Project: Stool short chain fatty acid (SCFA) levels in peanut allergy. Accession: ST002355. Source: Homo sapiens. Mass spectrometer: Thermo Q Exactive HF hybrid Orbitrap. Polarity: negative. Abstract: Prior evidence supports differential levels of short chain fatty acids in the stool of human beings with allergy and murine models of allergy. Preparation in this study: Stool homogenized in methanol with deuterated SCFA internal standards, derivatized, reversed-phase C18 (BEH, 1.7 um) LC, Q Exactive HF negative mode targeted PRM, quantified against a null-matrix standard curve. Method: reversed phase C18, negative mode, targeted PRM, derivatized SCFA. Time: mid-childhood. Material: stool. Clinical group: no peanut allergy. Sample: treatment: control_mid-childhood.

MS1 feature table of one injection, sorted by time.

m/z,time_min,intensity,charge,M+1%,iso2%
189.0876,4.02,1.8e4,-,-,-
261.0842,4.02,1.4e4,-,-,-
243.1480,4.02,1.2e4,-,-,-
226.1042,4.03,2.2e4,-,-,-
308.0503,4.03,2.0e4,-,-,-
248.0776,4.03,2.0e4,-,-,-
209.0663,4.03,1.8e4,-,-,-
203.1034,4.03,1.7e4,-,-,-
196.0692,4.03,1.6e4,-,-,-
177.0398,4.03,1.5e4,-,-,-
472.8339,4.04,2.2e4,-,-,-
181.8994,4.04,1.3e4,-,-,-
288.8590,4.05,2.3e4,-,-,-
236.8779,4.05,2.2e4,-,-,-
408.8240,4.05,1.9e4,-,-,-
335.8622,4.05,1.9e4,-,-,-
325.8442,4.05,1.7e4,-,-,-
373.8485,4.05,1.5e4,-,-,-
388.8007,4.05,2.3e4,-,-,-
176.8835,4.05,2.1e4,-,-,-
446.7663,4.05,2.1e4,-,-,-
161.9128,4.05,2.0e4,-,-,-
348.8124,4.05,2.0e4,-,-,-
498.7843,4.05,2.0e4,-,-,-
397.8261,4.05,2.0e4,-,-,-
182.9209,4.05,2.0e4,-,-,-
286.8414,4.05,1.9e4,-,-,-
236.8873,4.05,1.7e4,-,-,-
223.8478,4.05,1.6e4,-,-,-
214.9089,4.05,1.6e4,-,-,-
453.8215,4.05,1.6e4,-,-,-
354.8290,4.05,1.6e4,-,-,-
320.8912,4.05,1.4e4,-,-,-
327.8436,4.05,1.4e4,-,-,-
171.9462,4.05,1.3e4,-,-,-
150.9336,4.06,2.3e4,-,-,-
281.9143,4.06,2.3e4,-,-,-
233.8818,4.06,2.0e4,-,-,-
319.8098,4.06,2.0e4,-,-,-
312.8598,4.06,1.9e4,-,-,-
